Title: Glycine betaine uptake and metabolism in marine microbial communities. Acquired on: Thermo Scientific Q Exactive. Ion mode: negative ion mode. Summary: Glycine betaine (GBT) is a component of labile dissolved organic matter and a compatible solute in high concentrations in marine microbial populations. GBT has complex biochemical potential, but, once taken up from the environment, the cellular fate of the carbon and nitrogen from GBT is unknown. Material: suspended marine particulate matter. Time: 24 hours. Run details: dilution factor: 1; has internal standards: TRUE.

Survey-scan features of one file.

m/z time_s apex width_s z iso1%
239.140 44 1.2e5 22 - -
65.997 45 3.5e5 20 - -
239.113 46 1.2e5 9 - -
61.005 47 2.9e5 20 - -
61.017 49 8.0e5 7 - -
187.062 50 1.8e5 8 - -
128.034 51 1.7e5 13 - -
86.024 52 9.9e5 52 - -
92.024 52 9.4e5 8 - -
61.002 52 5.8e5 8 - -
61.027 52 3.5e5 25 - -
227.969 52 1.9e5 13 - -
102.055 52 1.2e5 24 - -
210.059 53 4.0e5 22 - -
283.637 53 1.0e5 19 - -
222.970 53 9.5e4 7 - -
136.051 55 7.5e5 8 - -
225.089 55 2.3e5 12 - -
202.073 55 2.3e5 8 - -
216.089 55 1.8e5 13 - -
111.019 55 1.8e5 20 - -
137.940 55 1.4e5 7 - -
137.035 55 1.2e5 8 - -
215.074 55 2.9e5 21 - -
115.039 56 1.5e5 49 - -
92.024 58 9.9e5 4 - -
107.043 58 7.4e5 4 - -
130.040 58 6.7e5 13 - -
121.051 58 6.0e5 8 - -
92.049 58 1.7e5 80 - -
200.094 58 1.4e5 13 - -
61.002 59 4.9e5 7 - -
61.037 59 2.1e5 7 - -
60.870 61 7.5e5 15 - -
214.081 61 2.9e5 14 - -
88.003 61 1.5e5 20 - -
102.055 61 1.4e5 16 - -
60.980 63 3.5e5 9 - -
227.965 63 2.2e5 9 - -
228.932 63 1.9e5 84 - -
195.905 63 1.3e5 8 - -
137.939 66 1.5e5 58 - -
128.034 66 9.9e4 8 - -
210.078 67 2.6e5 14 - -
560.875 67 1.1e5 13 - -
60.978 68 2.9e5 8 - -
131.035 69 7.9e5 5 - -
147.067 69 7.9e5 10 - -
133.051 69 7.7e5 6 - -
122.035 69 6.0e5 6 - -
76.987 69 5.4e5 6 - -
198.078 69 4.3e5 8 - -
177.077 69 4.2e5 11 - -
108.019 69 3.8e5 9 - -
135.067 69 3.5e5 10 - -
202.073 69 2.8e5 12 - -
213.089 69 2.8e5 11 - -
161.082 69 2.5e5 10 - -
187.062 69 2.1e5 11 - -
173.046 69 1.8e5 7 - -
119.060 69 1.7e5 14 - -
133.040 69 1.4e5 11 - -
136.051 70 9.4e5 6 - -
163.062 70 9.0e5 7 - -
148.051 70 8.3e5 9 - -
111.055 70 8.2e5 4 - -
81.045 70 7.8e5 9 - -
105.045 70 7.7e5 10 - -
130.040 70 7.7e5 10 - -
66.008 70 7.4e5 9 - -
82.029 70 7.4e5 7 - -
110.035 70 7.2e5 4 - -
134.035 70 7.1e5 5 - -
150.066 70 6.5e5 10 - -
159.067 70 6.4e5 10 - -
171.067 70 6.2e5 6 - -
186.078 70 6.2e5 11 - -
118.040 70 5.9e5 10 - -
138.066 70 5.1e5 8 - -
107.024 70 5.1e5 6 - -
175.062 70 4.8e5 10 - -
149.046 70 4.7e5 8 - -
90.009 70 4.4e5 10 - -
108.055 70 4.1e5 17 - -
189.078 70 3.6e5 17 - -
172.062 70 3.5e5 15 - -
65.997 70 3.4e5 15 - -
160.062 70 3.0e5 12 - -
174.078 70 2.9e5 8 - -
121.040 70 2.8e5 16 - -
184.062 70 2.7e5 7 - -
162.078 70 2.7e5 9 - -
125.035 70 2.6e5 14 - -
160.051 70 2.5e5 11 - -
60.957 70 2.5e5 11 - -
135.055 70 2.1e5 8 - -
201.078 70 2.0e5 7 - -
165.077 70 1.9e5 7 - -
119.024 70 1.4e5 8 - -
211.073 70 1.3e5 7 - -
203.093 70 1.2e5 7 - -
158.046 70 1.1e5 7 - -
134.071 72 4.1e5 10 - -
104.024 72 3.1e5 8 - -
161.046 72 2.3e5 9 - -
225.089 72 1.9e5 7 - -
204.089 72 1.5e5 16 - -
158.071 72 1.1e5 7 - -
227.959 73 2.5e5 12 - -
311.169 73 1.9e5 39 - -
61.010 73 1.9e5 27 - -
239.106 73 1.4e5 31 - -
128.009 73 1.2e5 23 - -
61.114 75 8.1e5 7 - -
60.870 75 7.8e5 7 - -
188.939 75 1.6e5 38 - -
61.017 77 6.5e5 13 - -
195.905 77 1.2e5 9 - -
136.051 78 9.4e5 4 - -
130.040 78 8.6e5 4 - -
163.062 78 8.3e5 4 - -
121.051 78 7.8e5 5 - -
123.055 78 7.6e5 4 - -
68.013 78 7.5e5 9 - -
148.051 78 6.9e5 11 - -
105.045 78 6.8e5 5 - -
122.035 78 6.7e5 4 - -
133.051 78 6.6e5 5 - -
171.067 78 6.5e5 4 - -
118.040 78 6.2e5 6 - -
147.067 78 6.1e5 6 - -
131.035 78 5.9e5 6 - -
157.051 78 5.8e5 4 - -
110.035 78 5.5e5 4 - -
124.051 78 5.1e5 5 - -
186.078 78 5.0e5 6 - -
96.055 78 4.5e5 4 - -
95.024 78 4.2e5 6 - -
173.082 78 3.7e5 5 - -
123.067 78 3.2e5 12 - -
97.039 78 2.9e5 5 - -
61.036 78 2.5e5 26 - -
74.023 78 1.6e5 6 - -
164.082 78 1.5e5 12 - -
120.056 79 8.1e5 5 - -
61.017 79 5.6e5 6 - -
136.891 80 1.2e5 8 - -
227.955 81 2.0e5 15 - -
239.140 83 1.3e5 11 - -
141.000 83 1.3e5 5 - -
105.045 85 8.6e5 5 - -
145.051 85 8.5e5 7 - -
130.040 85 8.0e5 7 - -
131.035 85 7.6e5 6 - -
121.051 85 6.6e5 4 - -
122.035 85 4.2e5 6 - -
95.979 85 1.5e5 25 - -
92.024 86 6.0e5 5 - -
101.034 86 1.0e5 12 - -
61.006 88 1.8e5 7 - -
100.003 88 1.2e5 23 - -
138.909 88 9.5e4 5 - -
311.169 89 1.6e5 47 - -
61.037 90 1.4e5 6 - -
166.957 90 9.5e4 8 - -
60.869 91 5.4e5 8 - -
60.957 91 2.6e5 7 - -
111.019 91 1.4e5 8 - -
105.045 92 6.1e5 11 - -
130.040 92 5.5e5 5 - -
131.035 92 4.9e5 6 - -
134.035 92 3.5e5 7 - -
227.201 92 2.0e5 86 - -
116.024 92 1.5e5 8 - -
137.035 92 1.4e5 8 - -
122.966 92 1.3e5 14 - -
110.035 93 3.4e5 14 - -
227.951 94 2.0e5 16 - -
135.055 94 1.5e5 10 - -
210.078 94 1.3e5 7 - -
60.968 95 1.8e5 7 - -
325.184 96 2.2e5 15 - -
213.073 96 1.9e5 21 - -
74.023 96 1.8e5 8 - -
157.051 97 6.4e5 5 - -
171.067 97 6.3e5 19 - -
147.067 97 5.4e5 6 - -
163.062 97 5.0e5 12 - -
118.040 97 4.9e5 13 - -
146.071 97 3.6e5 8 - -
177.077 97 3.2e5 15 - -
172.062 97 3.1e5 9 - -
144.056 97 3.0e5 17 - -
161.082 97 2.5e5 9 - -
213.089 97 2.4e5 7 - -
225.089 97 2.3e5 8 - -
162.078 97 2.2e5 8 - -
216.089 97 2.2e5 8 - -
190.073 97 1.9e5 17 - -
183.067 97 1.8e5 15 - -
